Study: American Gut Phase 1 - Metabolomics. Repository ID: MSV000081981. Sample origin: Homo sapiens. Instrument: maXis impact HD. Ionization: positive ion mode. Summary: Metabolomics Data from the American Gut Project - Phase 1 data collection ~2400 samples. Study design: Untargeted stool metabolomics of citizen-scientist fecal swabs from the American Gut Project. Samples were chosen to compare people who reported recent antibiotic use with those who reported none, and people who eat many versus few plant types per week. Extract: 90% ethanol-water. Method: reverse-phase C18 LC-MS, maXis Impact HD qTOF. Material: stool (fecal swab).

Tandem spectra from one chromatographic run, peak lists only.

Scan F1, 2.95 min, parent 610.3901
minor (0-5%): 87.044 134.090 221.138 593.365
intermediate (5-30%): 89.060 133.086 177.111 592.362 610.391
dominant (30-100%): 591.359 608.385

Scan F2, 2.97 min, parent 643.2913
intermediate (5-30%): 525.288 583.294 584.296
dominant (30-100%): 641.298 643.293

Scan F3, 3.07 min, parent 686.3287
minor (0-5%): 103.040 570.317 629.324 682.373 683.382
intermediate (5-30%): 569.315 628.323
dominant (30-100%): 627.320 686.330

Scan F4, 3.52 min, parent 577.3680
intermediate (5-30%): 87.045 144.077 166.090 178.115 210.117 221.139 243.155 265.162 295.693 309.190 560.347 569.855 571.827 574.290 575.305
dominant (30-100%): 89.060 133.085 177.112 568.859 569.357 571.330 577.367

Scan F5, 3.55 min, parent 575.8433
intermediate (5-30%): 87.044 102.068 131.071 147.064 188.106 191.092 230.150 235.115 259.157 274.180 327.202 569.361 572.320 572.810 575.843
dominant (30-100%): 89.061 103.040 133.086 177.109 221.143 568.862 574.290

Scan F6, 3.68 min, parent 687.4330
intermediate (5-30%): 80.054 87.047 102.067 109.066 124.080 131.074 133.064 175.101 221.138 298.174 331.168 679.931 684.256 684.358 685.309
dominant (30-100%): 89.060 133.085 177.112 678.922 679.421 681.395 687.435

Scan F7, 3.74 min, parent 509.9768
intermediate (5-30%): 80.057 102.069 146.093 155.101 166.092 188.105 199.125 210.115 221.139 232.131 235.798 243.157 254.143 265.161 276.158 283.179 504.307 507.263
dominant (30-100%): 89.059 133.086 144.077 177.113

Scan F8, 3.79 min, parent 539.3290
intermediate (5-30%): 80.057 87.047 102.067 117.090 124.080 146.094 155.099 166.086 188.105 199.125 210.114 215.127 243.152 265.164 276.153 353.216 532.333 533.646
dominant (30-100%): 89.060 133.085 177.114 221.142

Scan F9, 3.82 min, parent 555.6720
intermediate (5-30%): 80.055 107.072 117.092 124.083 144.077 146.094 155.100 162.112 188.104 199.126 243.148 267.172 397.241 503.323 542.661 548.329 550.329
dominant (30-100%): 89.059 133.085 177.113 215.126 221.144

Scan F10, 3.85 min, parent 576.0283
intermediate (5-30%): 90.063 102.067 117.091 166.090 175.097 188.097 210.112 215.130 217.110 221.137 243.149 254.141 265.167 295.695 393.203 573.336 574.347
dominant (30-100%): 89.060 133.085 155.102 177.111 232.133

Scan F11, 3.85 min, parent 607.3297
intermediate (5-30%): 89.058 107.050 115.073 133.084 144.085 155.103 177.111 180.102 181.106 199.117 243.155 257.130 263.139 301.158 303.131 303.173 584.996 585.666 604.272 604.381 605.312
dominant (30-100%): 607.331

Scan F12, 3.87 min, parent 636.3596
intermediate (5-30%): 86.097 87.045 133.085 155.081 166.089 177.111 269.132 270.115 282.083 283.062 293.154 351.086 387.193 633.298 634.390
dominant (30-100%): 187.143 211.144 239.143 308.068 326.081 345.145 636.363

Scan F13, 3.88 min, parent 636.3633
intermediate (5-30%): 89.058 98.062 103.038 115.075 133.087 137.060 159.103 177.120 187.143 205.053 215.138 233.149 257.151 351.087 457.203 498.236 617.256
dominant (30-100%): 211.140 239.138 308.073 326.076 636.357

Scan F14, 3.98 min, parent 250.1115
minor (0-5%): 97.063 123.067 135.047 150.001 152.053 172.953 179.026 183.046 199.088 207.132 218.090 231.044
intermediate (5-30%): 134.046 147.116 151.873 165.024 194.052
dominant (30-100%): 182.051 250.111

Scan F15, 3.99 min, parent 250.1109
minor (0-5%): 98.986 195.058
intermediate (5-30%): 117.067 129.066 150.005 165.025 171.071 183.052 194.052 208.103 222.181 233.136 238.092
dominant (30-100%): 134.045 182.050 250.112

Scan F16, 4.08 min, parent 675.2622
intermediate (5-30%): 85.064 89.060 133.083 155.102 178.061 192.103 193.107 213.113 256.128 301.156 429.161 439.933 508.273 511.319 527.311 552.184 612.193 672.906 673.313
dominant (30-100%): 550.178 551.189 675.266

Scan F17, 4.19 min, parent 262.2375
intermediate (5-30%): 97.065 129.066 161.016 167.091 171.026 175.027 183.141 185.134 189.041 190.020 203.055 208.110 214.215 215.225 219.053 231.026 233.118 239.117 248.119 252.150 260.128
dominant (30-100%): 262.241

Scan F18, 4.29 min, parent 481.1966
intermediate (5-30%): 85.065 117.053 131.110 159.115 175.111 203.143 243.145 265.197 285.345 291.232 299.142 311.188 320.149 346.232 356.163 371.217 375.239 397.144 418.761 455.239 479.260
dominant (30-100%): 481.198

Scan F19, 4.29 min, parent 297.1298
intermediate (5-30%): 121.103 135.115 141.005 144.045 165.034 168.136 174.078 180.116 193.147 209.146 215.130 237.110 245.241 247.086 259.071 277.132 279.159 282.154 287.096 293.068 295.231
dominant (30-100%): 295.154

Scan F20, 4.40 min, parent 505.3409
minor (0-5%): 238.779 291.133 333.113 350.348 377.198 470.302
intermediate (5-30%): 111.082 139.111 145.097 165.104 183.124 200.142 223.168 247.170 256.098 278.139 454.703 469.260 487.264 487.325 503.327
dominant (30-100%): 505.337

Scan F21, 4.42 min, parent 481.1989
intermediate (5-30%): 133.081 162.038 163.106 182.101 198.114 226.105 235.126 239.115 254.030 275.130 280.060 281.184 299.139 344.745 346.145 401.273 445.293 461.271 478.293 479.228
dominant (30-100%): 479.267 481.197

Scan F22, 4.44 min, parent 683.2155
minor (0-5%): 212.136 236.082 264.075 281.159 295.097 296.098 307.958 309.067 341.097 359.254 421.135 486.244 541.143 556.334 593.367 616.324 648.190
intermediate (5-30%): 263.071 280.070 324.091 325.100
dominant (30-100%): 323.090

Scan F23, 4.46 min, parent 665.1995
intermediate (5-30%): 133.084 146.099 161.096 165.054 177.110 263.065 273.327 295.094 308.073 321.168 324.097 325.103 371.104 374.961 396.245 398.997 462.287 532.642 589.134 629.356 662.364
dominant (30-100%): 323.090

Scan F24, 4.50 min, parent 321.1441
intermediate (5-30%): 81.068 123.116 145.103 175.034 175.123 187.154 200.129 202.096 206.058 207.011 207.133 215.161 227.140 247.126 261.184 276.139 282.148 285.194 295.880 319.153 319.220
dominant (30-100%): 321.146

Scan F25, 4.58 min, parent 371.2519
minor (0-5%): 91.053
intermediate (5-30%): 145.102 145.132 147.117 157.088 158.933 177.126 185.135 193.120 237.163 249.146 294.230 296.162 313.902 324.193 329.192 335.239 337.207 351.882 353.251 369.183
dominant (30-100%): 371.247

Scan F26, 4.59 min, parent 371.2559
intermediate (5-30%): 96.089 109.999 119.089 121.063 134.015 138.960 141.067 159.116 170.104 189.132 202.895 237.146 241.127 289.207 310.181 324.201 332.713 335.220 353.247 355.264 369.180
dominant (30-100%): 371.252

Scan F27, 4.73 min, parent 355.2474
minor (0-5%): 129.010 149.097 172.015 234.098 297.168
intermediate (5-30%): 115.061 117.073 147.119 148.119 163.151 184.117 217.073 217.097 235.169 283.772 317.215 319.355 326.051 337.186 337.247 353.227
dominant (30-100%): 355.247

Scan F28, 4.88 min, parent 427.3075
minor (0-5%): 410.279
intermediate (5-30%): 172.141 409.281
dominant (30-100%): 171.138

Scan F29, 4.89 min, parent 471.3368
minor (0-5%): 89.059 177.112 471.339
intermediate (5-30%): 133.086 172.142 453.307 454.313 469.206
dominant (30-100%): 171.138

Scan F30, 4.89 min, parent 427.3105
minor (0-5%): 133.084 173.140 283.172 309.209 410.275 425.240
intermediate (5-30%): 172.141 409.279
dominant (30-100%): 171.137

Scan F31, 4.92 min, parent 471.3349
minor (0-5%): 133.084 221.140 303.213 451.311 469.209 471.339
intermediate (5-30%): 172.141 453.305 454.308
dominant (30-100%): 171.137

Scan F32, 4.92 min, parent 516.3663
minor (0-5%): 89.060 133.085 303.214 498.333
intermediate (5-30%): 172.142 497.331 514.359
dominant (30-100%): 171.138

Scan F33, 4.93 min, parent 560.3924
minor (0-5%): 89.060 560.392
intermediate (5-30%): 133.086 172.141 541.359 542.362
dominant (30-100%): 171.138 558.386

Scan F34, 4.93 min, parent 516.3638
minor (0-5%): 89.059 133.088 498.333
intermediate (5-30%): 172.141 497.332 514.359
dominant (30-100%): 171.138

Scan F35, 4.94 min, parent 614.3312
intermediate (5-30%): 133.086 139.151 160.119 163.060 185.130 201.128 210.060 212.163 279.155 297.139 317.708 337.242 349.120 512.497 599.439 606.338 611.287
dominant (30-100%): 162.056 206.044 224.053 355.260 356.264

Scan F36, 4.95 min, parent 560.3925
minor (0-5%): 89.060 177.112 560.387
intermediate (5-30%): 133.085 172.141 541.358 542.363
dominant (30-100%): 171.138 558.385

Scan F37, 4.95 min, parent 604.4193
minor (0-5%): 133.085 177.110 586.386 604.417
intermediate (5-30%): 89.060 172.139 585.383
dominant (30-100%): 171.138 602.410

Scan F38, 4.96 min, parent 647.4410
minor (0-5%): 177.112 630.411
intermediate (5-30%): 89.059 133.083 172.139 629.410 647.437
dominant (30-100%): 171.138

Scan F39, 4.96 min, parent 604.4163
minor (0-5%): 177.113 604.410
intermediate (5-30%): 89.060 133.086 172.141 585.384 586.385
dominant (30-100%): 171.138 602.411

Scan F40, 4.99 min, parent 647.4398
minor (0-5%): 177.110
intermediate (5-30%): 89.061 133.086 172.142 629.408 630.415 647.439
dominant (30-100%): 171.138

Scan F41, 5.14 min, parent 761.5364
minor (0-5%): 145.103 147.117 211.147 259.167 374.279 389.221 445.225 463.235
intermediate (5-30%): 199.149 213.163 307.246 326.257 335.234 353.249 354.250 355.261 373.270 390.270
dominant (30-100%): 325.251 371.256 372.261 389.268

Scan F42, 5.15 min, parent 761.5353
minor (0-5%): 173.131 199.152 265.195 307.243 335.236 374.278 391.274 427.213 445.230
intermediate (5-30%): 145.100 147.118 175.150 326.255 353.249 354.253 355.263 372.263 373.271 390.273
dominant (30-100%): 325.252 371.258 389.269

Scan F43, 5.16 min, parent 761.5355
minor (0-5%): 165.127 213.164 311.215 354.246 391.276 463.237
intermediate (5-30%): 145.102 161.132 326.256 335.237 353.248 355.258 356.260 372.260 373.271 374.281 390.269 445.228 665.429
dominant (30-100%): 325.251 371.257 389.268

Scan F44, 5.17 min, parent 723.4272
minor (0-5%): 285.248 335.160 337.243 356.260 371.267 372.264 390.264 405.158 406.294 408.309 411.186 427.209 613.677 649.709 704.347
intermediate (5-30%): 355.264 373.271 374.277 412.252 413.268 414.269
dominant (30-100%): 411.250

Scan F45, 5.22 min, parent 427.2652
minor (0-5%): 155.011 216.064 287.250 365.210 391.292 409.257 421.149
intermediate (5-30%): 254.245 286.245 408.249 427.262
dominant (30-100%): 285.242

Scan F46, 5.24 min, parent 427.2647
minor (0-5%): 85.099 95.085 109.100 124.021 142.028 159.116 211.053 366.206 391.279 407.279 425.217 425.323
intermediate (5-30%): 216.064 254.246 255.252 286.244 287.252 365.207 408.254 409.256 427.261
dominant (30-100%): 285.241

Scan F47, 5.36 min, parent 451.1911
intermediate (5-30%): 121.101 155.991 157.103 159.080 169.096 186.050 327.033 397.266 421.141 424.172 426.136 428.171 430.317 444.155 446.183 448.335 449.319
dominant (30-100%): 282.278 311.257 405.162 423.170 445.157

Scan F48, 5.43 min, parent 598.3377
minor (0-5%): 177.108 229.158 283.183 311.244 358.289 535.242 590.368
intermediate (5-30%): 86.093 89.058 133.100 163.058 206.047 225.057 241.226 313.274 357.282 561.905 594.365 595.275 596.392
dominant (30-100%): 162.055 224.055

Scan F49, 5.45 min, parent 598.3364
intermediate (5-30%): 109.100 133.087 155.109 163.059 199.129 206.044 211.154 225.060 251.830 265.264 269.210 331.192 357.270 358.281 391.223 395.762 424.318 535.263 596.283
dominant (30-100%): 162.054 224.056 595.278

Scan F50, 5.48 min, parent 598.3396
intermediate (5-30%): 121.103 144.045 147.118 178.049 201.161 209.128 275.197 276.204 327.115 355.193 357.271 384.142 415.249 416.252 535.240 558.800 581.318 595.278 596.274
dominant (30-100%): 162.054 206.045 224.055

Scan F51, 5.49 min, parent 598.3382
intermediate (5-30%): 171.140 199.108 206.044 213.052 225.057 355.236 359.226 397.324 424.306 475.240 477.283 535.259 541.127 580.336 595.198 595.482 595.905 596.276 596.353
dominant (30-100%): 162.055 224.057 595.273

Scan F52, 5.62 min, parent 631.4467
minor (0-5%): 89.059 133.084 177.113 614.420
intermediate (5-30%): 200.174 613.419 631.446
dominant (30-100%): 199.169

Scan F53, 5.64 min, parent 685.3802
minor (0-5%): 81.071 109.069 133.087 177.141 188.110 479.244 528.217 603.744 607.427 672.412
intermediate (5-30%): 199.169 215.185 600.465 651.479 653.406 682.312 682.372 682.418 683.330 683.362
dominant (30-100%): 605.423 606.427

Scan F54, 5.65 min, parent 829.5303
minor (0-5%): 144.084 169.202 213.220 331.755 705.298 734.465 788.367
intermediate (5-30%): 89.061 133.086 177.112 199.174 313.273 715.538 716.528 734.550 738.504 826.349 826.413 827.388
dominant (30-100%): 732.546 733.549 737.504

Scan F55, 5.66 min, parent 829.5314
minor (0-5%): 87.046 178.117 213.222 257.254 313.277 319.293 716.525 734.539 767.370 827.472
intermediate (5-30%): 89.058 133.084 177.112 301.272 715.515 733.549 738.502 825.357 826.436 827.414
dominant (30-100%): 732.546 737.504

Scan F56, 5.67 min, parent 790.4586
minor (0-5%): 89.060 133.086 199.168 419.178 688.519 689.521 690.531
intermediate (5-30%): 695.473
dominant (30-100%): 693.475 694.479

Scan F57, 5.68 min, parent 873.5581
minor (0-5%): 89.060 117.086 131.071 201.125 353.217 521.273 869.460 871.502
intermediate (5-30%): 133.085 169.199 177.113 301.270 313.274 454.295 759.549 778.585 779.594 782.532 856.530
dominant (30-100%): 776.570 777.575 781.526

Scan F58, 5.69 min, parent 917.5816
minor (0-5%): 89.058 161.126 251.082 301.281 313.276 535.797 635.387 820.465 823.602 827.552 900.581 905.513
intermediate (5-30%): 133.087 177.109 257.247 466.295 803.572 822.602 826.557
dominant (30-100%): 820.603 821.603 825.556

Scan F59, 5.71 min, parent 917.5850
minor (0-5%): 178.115 205.140 357.226 454.293 748.441 790.001 820.521
intermediate (5-30%): 89.060 133.088 177.112 188.103 221.138 251.090 257.246 282.139 677.968 803.577 822.606 826.562
dominant (30-100%): 820.605 821.606 825.559

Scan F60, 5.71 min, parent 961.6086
minor (0-5%): 177.110 242.299 258.249 353.213 466.291 855.483 867.614 945.606
intermediate (5-30%): 99.117 133.088 169.193 221.138 257.252 301.275 313.275 314.273 847.609 866.638 870.581
dominant (30-100%): 864.621 865.626 869.577

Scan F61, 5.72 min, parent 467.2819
intermediate (5-30%): 124.989 135.116 149.134 155.008 195.135 251.239 294.277 314.279 326.275 351.261 385.291 386.296 393.232 406.259 419.178 437.169 437.195 448.279 449.270 464.349
dominant (30-100%): 313.274 325.273

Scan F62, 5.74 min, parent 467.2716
intermediate (5-30%): 90.063 97.104 133.084 155.011 205.121 286.186 287.177 294.289 314.277 318.197 393.243 411.308 413.271 419.193 421.794 437.182 448.267 464.299
dominant (30-100%): 313.272 325.271 326.286 385.289

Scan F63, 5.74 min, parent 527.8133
intermediate (5-30%): 147.118 177.112 199.123 221.137 365.191 465.248 477.341 485.867 488.327 509.392
dominant (30-100%): 89.059 133.086 243.156 339.290 476.844 479.324 485.360 487.835 490.314 490.811 525.271 526.270
